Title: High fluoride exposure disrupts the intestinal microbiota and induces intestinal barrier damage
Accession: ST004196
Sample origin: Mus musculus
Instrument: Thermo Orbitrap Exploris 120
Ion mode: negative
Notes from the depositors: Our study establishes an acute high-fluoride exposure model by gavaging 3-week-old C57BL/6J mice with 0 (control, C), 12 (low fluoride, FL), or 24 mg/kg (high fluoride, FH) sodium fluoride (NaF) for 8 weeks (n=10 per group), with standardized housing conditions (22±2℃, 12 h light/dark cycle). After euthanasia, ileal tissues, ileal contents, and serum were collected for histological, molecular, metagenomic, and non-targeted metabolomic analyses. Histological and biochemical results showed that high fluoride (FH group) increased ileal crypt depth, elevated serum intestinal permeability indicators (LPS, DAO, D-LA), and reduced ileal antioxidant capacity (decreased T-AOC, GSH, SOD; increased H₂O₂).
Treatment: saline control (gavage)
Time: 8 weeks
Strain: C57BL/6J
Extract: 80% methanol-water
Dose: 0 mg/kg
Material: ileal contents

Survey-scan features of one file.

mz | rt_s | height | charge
508.2733 | 264 | 1.3e6 | -
526.3206 | 264 | 6.7e5 | -
907.4861 | 264 | 6.7e5 | -
647.3420 | 264 | 6.2e5 | -
916.5781 | 264 | 5.2e5 | -
135.8945 | 264 | 5.0e5 | -
543.2621 | 264 | 4.5e6 | 1
982.5546 | 264 | 4.4e6 | 1
493.3167 | 264 | 7.6e5 | -
569.2772 | 264 | 5.1e5 | -
495.2227 | 265 | 2.1e6 | 1
918.5916 | 265 | 1.7e6 | 1
448.3062 | 265 | 1.4e6 | -
491.2383 | 265 | 1.0e6 | -
986.5374 | 265 | 6.4e5 | -
576.2260 | 265 | 6.3e5 | -
121.8093 | 265 | 6.3e5 | -
508.7574 | 265 | 3.9e6 | 2
487.2820 | 265 | 3.0e6 | -
964.5447 | 265 | 2.3e6 | 1
902.5969 | 265 | 2.2e6 | 1
900.5824 | 265 | 1.2e6 | 1
460.2544 | 265 | 8.6e5 | -
969.5577 | 265 | 8.6e5 | -
720.8975 | 265 | 8.2e5 | 1
547.2692 | 265 | 6.2e5 | -
529.3082 | 265 | 5.4e5 | -
906.5737 | 265 | 4.5e6 | 1
829.5456 | 265 | 4.0e6 | 1
975.4800 | 265 | 3.1e6 | 1
285.1701 | 265 | 2.8e6 | 1
939.5749 | 265 | 2.5e6 | 1
92.3962 | 265 | 2.3e6 | -
712.8998 | 265 | 2.3e6 | 2
99.6146 | 265 | 1.9e6 | -
845.5406 | 265 | 1.8e6 | 1
101.2808 | 265 | 1.6e6 | -
461.2481 | 265 | 1.1e6 | -
101.3922 | 265 | 8.6e5 | -
709.4515 | 265 | 6.7e5 | -
919.5419 | 265 | 6.2e5 | -
991.5937 | 265 | 6.1e5 | -
94.1737 | 265 | 5.0e5 | -
978.6296 | 266 | 4.4e6 | 1
487.1888 | 266 | 3.0e6 | -
391.1785 | 266 | 2.8e6 | -
90.6192 | 266 | 2.6e6 | -
486.2698 | 266 | 1.2e6 | -
572.3499 | 266 | 1.0e6 | -
99.5013 | 266 | 8.7e5 | -
99.7264 | 266 | 7.1e5 | -
995.6255 | 266 | 6.0e5 | -
98.9389 | 266 | 5.8e5 | -
873.5947 | 266 | 5.6e5 | -
523.1995 | 266 | 5.4e5 | -
889.6015 | 266 | 5.3e5 | -
449.3092 | 266 | 5.3e5 | -
964.6073 | 266 | 5.3e5 | -
99.5035 | 266 | 4.6e6 | -
225.1491 | 266 | 4.4e6 | 1
459.2511 | 266 | 3.7e6 | -
331.2483 | 266 | 3.7e6 | 1
525.2152 | 266 | 3.6e6 | 1
884.5884 | 266 | 3.3e6 | 1
541.2100 | 266 | 2.7e6 | 1
552.2993 | 266 | 2.7e6 | 1
937.5701 | 266 | 2.6e6 | -
92.3965 | 266 | 2.6e6 | -
99.6150 | 266 | 2.4e6 | -
867.5380 | 266 | 1.5e6 | 1
90.7308 | 266 | 1.4e6 | -
851.5418 | 266 | 1.3e6 | 1
92.5080 | 266 | 1.2e6 | -
369.0638 | 266 | 9.9e5 | -
121.8101 | 266 | 7.9e5 | -
574.2501 | 266 | 7.6e5 | -
536.3219 | 266 | 7.1e5 | -
225.0612 | 266 | 7.0e5 | -
492.7624 | 266 | 6.7e5 | -
496.2965 | 266 | 6.2e5 | -
872.5873 | 266 | 5.8e5 | -
227.1284 | 266 | 4.1e6 | -
904.5588 | 266 | 2.0e6 | 1
704.9029 | 266 | 2.0e6 | 2
87.0086 | 266 | 1.7e6 | -
507.2048 | 266 | 1.5e6 | 1
961.6262 | 266 | 1.3e6 | 1
955.5780 | 266 | 1.1e6 | 1
819.4912 | 266 | 1.0e6 | -
918.0470 | 266 | 9.2e5 | 2
757.3814 | 266 | 8.3e5 | -
739.5343 | 266 | 7.8e5 | -
388.1786 | 266 | 7.1e5 | -
391.2478 | 266 | 5.7e5 | -
271.0605 | 266 | 5.1e5 | -
528.2990 | 266 | 3.2e6 | -
583.3123 | 266 | 3.0e6 | 1
813.5507 | 266 | 1.7e6 | 1
870.5733 | 266 | 1.1e6 | 1
635.4148 | 266 | 8.7e5 | -
562.2103 | 266 | 5.2e5 | -
456.2935 | 267 | 1.3e6 | -
446.2563 | 267 | 8.6e5 | -
472.2442 | 267 | 6.7e5 | -
114.9337 | 267 | 6.5e5 | -
950.5287 | 267 | 1.6e6 | 1
101.2808 | 267 | 1.0e6 | -
977.4826 | 267 | 8.5e5 | 1
255.1597 | 267 | 8.2e5 | -
392.1822 | 267 | 8.0e5 | -
341.0726 | 267 | 2.6e6 | -
244.1548 | 267 | 1.4e6 | -
548.2468 | 267 | 8.7e5 | -
517.3159 | 267 | 8.6e5 | -
527.3222 | 267 | 5.8e5 | -
992.6076 | 268 | 1.9e6 | 1
953.5634 | 268 | 1.5e6 | 1
426.2852 | 268 | 8.9e5 | -
614.2094 | 268 | 6.5e5 | -
545.3138 | 268 | 4.9e5 | -
251.0954 | 268 | 3.4e6 | 1
671.2738 | 268 | 2.4e6 | 1
242.1756 | 268 | 1.4e6 | -
121.8104 | 268 | 7.9e5 | -
533.2418 | 268 | 7.1e5 | -
283.1910 | 268 | 4.9e5 | -
587.1616 | 268 | 3.3e6 | 1
496.3252 | 268 | 2.7e6 | 1
668.2522 | 268 | 1.8e6 | 1
455.2471 | 268 | 1.2e6 | -
581.2832 | 268 | 1.2e6 | 2
992.5069 | 268 | 1.2e6 | 1
535.3371 | 268 | 6.0e5 | -
199.9963 | 268 | 5.2e5 | -
549.3066 | 268 | 1.3e6 | 1
604.3038 | 268 | 9.5e5 | 1
260.1083 | 268 | 6.6e5 | -
503.2255 | 268 | 6.3e5 | -
970.5623 | 268 | 6.0e5 | -
974.5968 | 268 | 5.6e5 | -
733.2481 | 268 | 4.9e5 | -
381.1943 | 269 | 2.7e6 | -
471.2419 | 269 | 2.5e6 | -
136.8914 | 269 | 1.2e6 | -
996.5705 | 269 | 1.1e6 | 1
509.2181 | 269 | 8.8e5 | -
972.5818 | 269 | 5.7e5 | -
311.1681 | 269 | 5.0e5 | -
252.0730 | 269 | 5.5e5 | -
827.5292 | 269 | 1.7e6 | 1
353.2323 | 269 | 9.7e5 | -
439.2246 | 269 | 7.9e5 | -
441.2402 | 269 | 6.6e5 | -
386.2365 | 269 | 6.6e5 | -
810.5221 | 269 | 6.2e5 | -
117.0190 | 269 | 6.1e5 | -
492.2418 | 269 | 6.1e5 | -
491.3004 | 269 | 5.3e5 | -
134.8944 | 269 | 3.9e6 | -
817.4760 | 269 | 2.3e6 | 1
365.2325 | 269 | 1.5e6 | 1
368.1526 | 269 | 1.1e6 | -
330.1373 | 269 | 1.1e6 | -
675.3011 | 269 | 8.5e5 | -
499.7507 | 269 | 7.6e5 | 2
513.2900 | 269 | 5.4e5 | -
753.5148 | 269 | 5.2e5 | -
415.0480 | 270 | 2.3e6 | 1
333.0893 | 270 | 2.1e6 | 1
360.1081 | 270 | 1.6e6 | 1
298.1156 | 270 | 1.2e6 | -
785.3559 | 270 | 1.0e6 | 1
465.3213 | 270 | 9.3e5 | -
489.3204 | 270 | 9.2e5 | 1
589.1621 | 270 | 9.1e5 | -
492.3322 | 270 | 5.5e5 | -
538.3200 | 270 | 3.7e6 | 1
485.2911 | 270 | 2.6e6 | 1
809.5189 | 270 | 8.5e5 | -
627.3642 | 270 | 8.4e5 | -
969.5585 | 270 | 7.5e5 | -
485.2557 | 270 | 6.4e5 | -
221.5865 | 270 | 5.5e5 | -
365.2091 | 270 | 5.0e5 | -
481.3161 | 270 | 2.8e6 | 1
562.3130 | 270 | 9.8e5 | -
554.3456 | 270 | 6.8e5 | -
596.1983 | 270 | 5.9e5 | 1
199.8046 | 270 | 5.0e5 | -
503.3000 | 270 | 5.0e5 | -
868.5569 | 271 | 1.1e6 | 1
197.8076 | 271 | 1.0e6 | -
498.7443 | 271 | 9.8e5 | 2
195.8104 | 271 | 8.6e5 | -
473.2565 | 271 | 7.0e5 | -
807.5046 | 271 | 6.9e5 | 1
503.3364 | 271 | 6.5e5 | -
478.2623 | 271 | 5.3e5 | -
888.5823 | 271 | 3.7e6 | 1
499.2717 | 271 | 2.1e6 | -
